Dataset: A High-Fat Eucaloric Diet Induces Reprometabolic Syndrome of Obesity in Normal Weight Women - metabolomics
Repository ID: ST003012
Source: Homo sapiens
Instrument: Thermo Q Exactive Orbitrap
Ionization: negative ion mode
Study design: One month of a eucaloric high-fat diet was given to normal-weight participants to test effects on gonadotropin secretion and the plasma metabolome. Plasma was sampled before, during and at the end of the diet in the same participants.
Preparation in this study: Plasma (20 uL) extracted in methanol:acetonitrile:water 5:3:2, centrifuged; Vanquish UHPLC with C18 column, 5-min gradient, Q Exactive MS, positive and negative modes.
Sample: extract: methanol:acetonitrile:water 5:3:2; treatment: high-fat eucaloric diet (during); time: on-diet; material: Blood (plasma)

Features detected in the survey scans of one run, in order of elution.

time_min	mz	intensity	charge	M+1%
3.63	156.030	2.3e5	-	-
3.63	133.998	1.5e5	-	-
3.63	157.015	1.1e5	-	-
3.63	161.010	1.0e5	-	-
3.63	174.030	5.6e4	-	-
3.64	144.030	1.2e5	-	-
3.64	320.138	7.5e4	-	-
3.64	284.127	6.4e4	-	-
3.64	161.065	5.6e4	-	-
3.65	171.041	7.4e4	-	-
3.65	107.031	6.6e4	-	-
3.65	266.080	5.8e4	-	-
3.65	203.105	6.6e4	-	-
3.66	101.034	6.0e4	-	-
3.66	168.077	5.6e4	-	-
3.66	66.016	6.9e4	-	-
3.66	162.054	5.1e4	-	-
3.67	220.084	5.4e4	-	-
3.68	108.046	1.2e5	-	-
3.68	311.296	1.1e5	-	-
3.68	403.325	6.4e4	-	-
3.68	779.573	6.0e4	-	-
3.68	142.943	6.0e4	-	-
3.68	213.097	5.4e4	-	-
3.68	238.110	5.1e4	-	-
3.68	192.052	5.0e4	-	-
3.69	106.011	7.9e4	-	-
3.69	106.043	4.4e5	-	-
3.69	159.999	1.3e5	-	-
3.69	109.998	9.9e4	-	-
3.69	148.033	7.7e4	-	-
3.69	128.009	7.7e4	-	-
3.69	106.048	7.6e4	-	-
3.69	162.049	5.4e4	-	-
3.70	116.923	4.0e5	-	-
3.70	205.966	1.0e5	-	-
3.70	140.939	1.0e5	-	-
3.70	594.376	6.7e4	-	-
3.71	106.036	4.0e5	-	-
3.71	163.025	3.5e5	-	-
3.71	106.045	1.9e5	-	-
3.71	172.026	1.6e5	-	-
3.71	98.011	6.5e4	-	-
3.72	132.922	1.7e5	-	-
3.72	174.933	8.0e4	-	-
3.72	199.098	6.7e4	-	-
3.72	309.122	6.6e4	-	-
3.73	295.143	4.5e4	-	-
3.73	182.950	1.5e5	-	-
3.73	108.046	1.1e5	-	-
3.73	215.093	8.6e4	-	-
3.73	262.988	8.1e4	-	-
3.73	153.030	7.6e4	-	-
3.73	280.095	6.8e4	-	-
3.73	259.095	6.8e4	-	-
3.73	190.109	6.2e4	-	-
3.73	176.065	6.2e4	-	-
3.73	111.038	6.0e4	-	-
3.73	76.986	5.4e4	-	-
3.73	236.094	4.9e4	-	-
3.74	139.061	6.8e4	-	-
3.74	124.058	6.2e4	-	-
3.74	147.075	5.5e4	-	-
3.74	125.928	5.1e4	-	-
3.74	159.938	4.4e5	-	-
3.74	156.944	1.7e5	-	-
3.74	248.080	1.0e5	-	-
3.74	100.924	8.4e4	-	-
3.74	151.070	6.9e4	-	-
3.74	206.076	6.0e4	-	-
3.75	346.993	4.0e5	-	-
3.75	885.550	2.9e5	1	57
3.75	194.049	2.0e5	-	-
3.75	134.893	1.6e5	-	-
3.75	201.957	1.5e5	-	-
3.75	178.066	1.2e5	-	-
3.75	473.385	1.1e5	-	-
3.75	185.074	9.7e4	-	-
3.75	702.598	9.5e4	-	-
3.75	180.033	8.3e4	-	-
3.75	207.088	7.6e4	-	-
3.75	671.351	6.9e4	-	-
3.75	857.520	6.3e4	-	-
3.75	688.582	5.6e4	-	-
3.75	716.524	2.2e5	-	-
3.75	743.544	1.9e5	-	-
3.75	700.529	1.8e5	1	40
3.75	922.492	1.7e5	1	88
3.75	288.073	1.5e5	-	-
3.75	745.559	1.4e5	-	-
3.75	595.495	1.3e5	-	-
3.75	765.551	6.2e4	-	-
3.75	861.550	6.0e4	-	-
3.75	598.371	5.9e4	-	-
3.75	848.476	5.3e4	-	-
3.76	748.529	5.3e4	-	-
3.77	792.577	4.5e5	1	43
3.77	750.546	3.0e5	1	50
3.77	820.608	1.2e5	-	-
3.77	844.607	7.8e4	-	-
3.77	161.913	5.4e4	-	-
3.77	742.540	4.5e5	-	-
3.77	840.577	4.2e5	1	51
3.77	816.577	4.1e5	1	47
3.77	890.592	2.7e5	1	50
3.77	818.592	2.5e5	1	49
3.77	744.555	2.3e5	-	-
3.77	764.547	1.1e5	-	-
3.77	717.528	8.6e4	-	-
3.77	201.906	8.0e4	-	-
3.77	96.066	7.9e4	-	-
3.77	94.508	7.7e4	-	-
3.77	807.596	6.7e4	-	-
3.77	722.514	4.5e4	-	-
3.78	160.935	3.7e5	1	12
3.78	257.847	8.7e4	-	-
3.78	207.105	5.7e4	-	-
3.78	189.016	4.4e4	-	-
3.78	256.846	3.3e5	-	-
3.78	876.577	2.8e5	1	58
3.78	351.203	1.5e5	-	-
3.78	252.904	8.2e4	-	-
3.78	164.034	6.8e4	-	-
3.78	167.020	6.8e4	-	-
3.78	857.677	6.3e4	-	-
3.78	320.891	6.3e4	-	-
3.78	174.886	5.8e4	-	-
3.79	826.562	4.5e5	1	48
3.79	91.002	3.8e5	-	-
3.79	285.083	3.6e5	-	-
3.79	180.972	3.0e5	-	-
3.79	804.576	2.9e5	1	44
3.79	248.961	2.8e5	-	-
3.79	101.932	2.7e5	-	-
3.79	173.056	2.4e5	-	-
3.79	145.923	1.6e5	-	-
3.79	918.549	1.3e5	1	57
3.79	806.592	1.3e5	-	-
3.79	98.938	1.2e5	-	-
3.79	129.975	1.2e5	-	-
3.79	316.948	1.0e5	-	-
3.79	330.964	9.2e4	-	-
3.79	102.018	8.9e4	-	-
3.79	830.593	8.5e4	1	62
3.79	185.915	8.0e4	-	-
3.79	142.928	7.3e4	-	-
3.79	105.018	6.0e4	-	-
3.79	274.886	5.8e4	-	-
3.79	130.050	5.6e4	-	-
3.79	342.873	5.4e4	-	-
3.79	844.534	4.9e4	-	-
3.79	94.620	4.4e4	-	-
3.79	84.989	3.7e4	-	-
3.79	196.022	2.3e5	-	-
3.79	128.958	1.9e5	-	-
3.79	262.976	1.7e5	-	-
3.79	116.034	1.7e5	-	-
3.79	387.115	1.1e5	-	-
3.79	102.955	9.7e4	-	-
3.79	154.995	8.9e4	-	-
3.79	159.040	8.6e4	-	-
3.79	102.931	6.1e4	-	-
3.79	113.925	4.1e4	-	-
3.79	266.919	4.0e4	-	-
3.80	564.331	2.7e5	1	38
3.80	524.279	1.9e5	1	26
3.80	71.012	1.8e5	-	-
3.80	194.988	1.6e5	-	-
3.80	342.000	9.0e4	-	-
3.80	634.335	8.7e4	-	-
3.80	461.965	8.0e4	-	-
3.80	117.054	7.6e4	-	-
3.80	401.131	5.8e4	-	-
3.80	216.062	5.6e4	-	-
3.80	144.066	4.1e4	-	-
3.80	104.953	3.7e4	-	-
3.80	359.991	3.6e4	-	-
3.80	858.679	3.6e4	-	-
3.80	538.316	3.3e4	-	-
3.80	146.921	3.2e4	-	-
3.81	588.331	3.8e5	1	37
3.81	155.990	2.7e5	-	-
3.81	480.310	1.5e5	-	-
3.81	636.351	8.4e4	-	-
3.81	747.567	7.7e4	-	-
3.81	478.295	7.3e4	-	-
3.81	932.564	7.0e4	1	52
3.81	203.082	5.8e4	-	-
3.81	656.319	4.7e4	-	-
3.81	638.369	4.7e4	-	-
3.81	506.326	3.7e4	-	-
3.81	347.003	2.8e5	-	-
3.81	578.347	2.5e5	-	-
3.81	517.245	2.5e5	1	29
3.81	791.565	2.3e5	-	-
3.81	348.001	1.9e5	-	-
3.81	172.997	1.5e5	-	-
3.81	476.279	1.1e5	-	-
3.81	122.032	9.4e4	-	-
3.81	810.530	8.7e4	1	40
3.81	209.004	7.2e4	-	-
3.81	648.350	5.0e4	-	-
3.81	276.992	4.9e4	-	-
3.81	652.384	4.7e4	-	-
3.81	138.970	4.2e4	-	-
3.81	164.071	4.0e4	-	-
3.81	203.067	3.3e4	-	-
3.82	156.990	2.7e5	-	-
3.82	142.974	1.6e5	-	-
3.82	143.070	8.6e4	-	-
3.82	170.006	8.4e4	-	-
3.82	157.086	7.3e4	-	-
3.82	223.020	5.2e4	-	-
3.82	664.383	4.9e4	-	-
3.82	113.023	4.5e4	-	-
3.82	680.415	4.4e4	-	-
3.82	666.400	4.2e4	-	-
3.82	171.047	3.8e4	-	-
3.82	117.018	1.8e5	-	-
3.82	221.121	1.6e5	-	-
3.82	348.998	9.5e4	-	-
3.82	137.023	7.8e4	-	-
3.82	217.046	6.3e4	-	-
3.83	602.347	4.3e5	1	37
3.83	192.911	1.8e5	-	-
3.83	156.944	1.5e5	-	-
3.83	834.529	1.1e5	1	50
3.83	198.931	1.0e5	-	-
3.83	519.261	9.8e4	-	-
3.83	761.583	9.4e4	1	41
3.83	241.092	8.8e4	-	-
3.83	215.009	8.6e4	-	-
3.83	786.530	7.6e4	1	48
3.83	638.278	5.9e4	-	-
3.83	114.948	5.4e4	-	-
3.83	199.170	5.3e4	-	-
3.83	241.144	5.1e4	-	-
3.83	650.367	4.8e4	-	-
3.83	99.007	4.5e4	-	-
3.83	303.961	4.0e4	-	-
3.83	171.019	4.0e4	-	-
3.83	160.024	3.9e4	-	-
3.83	195.905	4.5e5	-	-
3.83	131.035	1.6e5	-	-
3.83	272.884	1.6e5	-	-
3.83	213.085	6.6e4	-	-
3.83	146.024	6.5e4	-	-
3.83	115.002	6.1e4	-	-
3.83	288.948	5.0e4	-	-
3.83	273.883	4.2e4	-	-
3.83	552.332	3.3e4	-	-
3.84	344.006	1.9e5	-	-
3.84	165.018	1.2e5	-	-
3.84	183.934	4.2e4	-	-
3.85	239.078	4.2e5	-	-
3.85	187.097	2.0e5	-	-
3.85	500.279	1.8e5	-	-
3.85	233.867	1.3e5	-	-
3.85	88.039	1.1e5	-	-
3.85	325.185	6.2e4	-	-
3.85	171.138	5.8e4	-	-
3.85	114.055	5.6e4	-	-
3.85	122.974	5.4e4	-	-
3.85	203.030	5.3e4	-	-
3.85	232.975	3.5e4	-	-
3.85	299.099	2.0e5	-	-
3.85	198.078	1.7e5	-	-
3.85	116.962	6.4e4	-	-
3.85	155.035	6.1e4	-	-
3.85	134.054	5.4e4	-	-
3.85	116.941	5.3e4	-	-
3.85	190.062	5.1e4	-	-
3.86	131.081	3.1e5	-	-
3.86	164.082	1.1e5	-	-
3.86	279.233	9.4e4	-	-
3.86	227.201	8.8e4	-	-
3.86	171.498	8.4e4	-	-
3.86	237.089	4.1e4	-	-
3.86	201.113	3.3e4	-	-
3.86	281.249	3.4e5	1	18
3.86	145.061	1.2e5	-	-
3.86	521.276	9.9e4	-	-
3.86	640.294	6.6e4	-	-
3.86	501.282	5.9e4	-	-
3.86	241.217	4.6e4	-	-
3.86	305.198	3.7e4	-	-
3.86	299.045	3.6e4	-	-
3.87	232.869	1.5e5	-	-
3.87	211.919	1.1e5	-	-
3.87	116.070	8.4e4	-	-
3.87	297.244	7.6e4	-	-
3.87	126.055	5.0e4	-	-
3.87	171.077	4.9e4	-	-
3.87	129.045	4.1e4	-	-
3.87	351.203	3.6e4	-	-
3.88	257.925	4.1e5	-	-
3.88	271.941	2.9e5	-	-
3.88	103.002	1.7e5	-	-
3.88	201.135	1.5e5	-	-
3.88	111.055	1.4e5	-	-
3.88	174.933	1.3e5	-	-
3.88	219.851	1.2e5	-	-
3.88	201.957	1.0e5	-	-
3.88	171.102	9.6e4	-	-
3.88	325.912	7.6e4	-	-
3.88	125.071	6.2e4	-	-
3.88	104.034	5.9e4	-	-
3.88	172.070	5.4e4	-	-
3.88	153.066	5.2e4	-	-
3.88	228.089	4.9e4	-	-
3.88	622.334	4.3e4	-	-
3.88	142.982	4.0e4	-	-
3.88	175.861	4.0e4	-	-
3.88	158.035	3.3e4	-	-
3.88	210.931	2.9e4	-	-
3.89	221.958	4.2e5	-	-
3.89	105.044	3.8e5	-	-
3.89	81.044	1.7e5	-	-
3.89	142.943	7.6e4	-	-
3.89	84.021	5.6e4	-	-
3.89	85.039	4.9e4	-	-
3.89	302.964	4.5e4	-	-
3.89	178.965	4.3e4	-	-
3.89	146.046	4.1e4	-	-
3.89	269.013	3.8e4	-	-
3.89	200.057	3.1e4	-	-
3.89	274.884	3.0e4	-	-
3.89	612.261	9.3e4	-	-
3.89	168.042	7.3e4	-	-
3.89	174.863	6.9e4	-	-
3.89	242.080	6.7e4	-	-
3.89	258.940	4.7e4	-	-
3.89	119.932	3.5e4	-	-
3.90	177.967	4.1e5	-	-
3.90	222.955	2.1e5	-	-
3.90	163.952	1.8e5	-	-
3.90	244.924	8.7e4	-	-
3.90	236.977	7.2e4	-	-
3.90	228.064	6.7e4	-	-
3.90	608.319	5.6e4	-	-
3.90	112.936	4.4e4	-	-
3.90	240.077	4.2e4	-	-
3.90	141.029	3.8e4	-	-
3.90	130.964	7.4e4	-	-
3.91	116.948	6.6e4	-	-
3.91	339.928	4.4e4	-	-
3.91	118.943	3.0e4	-	-
3.91	72.992	2.4e5	-	-
3.91	118.923	2.2e5	-	-
3.91	198.896	2.1e5	-	-
3.91	176.949	2.0e5	-	-
3.91	197.901	2.0e5	-	-
3.91	207.942	1.8e5	-	-
3.91	203.023	1.7e5	-	-
3.91	176.970	1.6e5	-	-
3.91	189.007	1.6e5	-	-
3.91	188.010	1.1e5	-	-
3.91	130.086	1.1e5	-	-
3.91	208.940	8.7e4	-	-
3.91	276.874	8.4e4	-	-
3.91	238.969	7.8e4	-	-
3.91	292.946	7.6e4	-	-
3.91	98.971	6.8e4	-	-
3.91	274.879	6.7e4	-	-
3.91	290.964	6.2e4	-	-
3.91	292.891	5.7e4	-	-
3.91	312.899	5.3e4	-	-
3.91	254.997	4.8e4	-	-
3.91	240.982	4.7e4	-	-
3.91	230.909	4.3e4	-	-
3.91	146.994	4.0e4	-	-
3.91	162.930	3.9e4	-	-
3.91	242.941	3.9e4	-	-
3.91	242.176	3.7e4	-	-
3.91	276.949	3.6e4	-	-
3.91	164.946	3.4e4	-	-
3.91	211.073	3.3e4	-	-
3.91	224.953	2.7e4	-	-
3.92	232.925	2.3e5	-	-
3.92	234.920	1.8e5	-	-
3.92	192.928	5.0e4	-	-
3.92	300.912	4.6e4	-	-
3.92	233.924	3.7e4	-	-
3.92	164.071	3.4e4	-	-
3.92	160.070	2.6e4	-	-
3.93	206.944	2.0e5	-	-
3.93	193.926	5.1e4	-	-
3.93	304.980	3.7e4	-	-
3.93	149.035	3.0e4	-	-
3.94	240.945	4.6e4	-	-
3.94	273.883	3.0e4	-	-
3.95	213.935	4.4e4	-	-
3.95	157.011	4.1e4	-	-
3.95	130.956	4.0e4	-	-
3.95	311.897	3.9e4	-	-
3.95	161.010	3.3e4	-	-
3.95	182.950	3.0e4	-	-
3.95	134.059	2.5e4	-	-
3.96	162.967	7.3e4	-	-
3.97	149.936	6.8e4	-	-
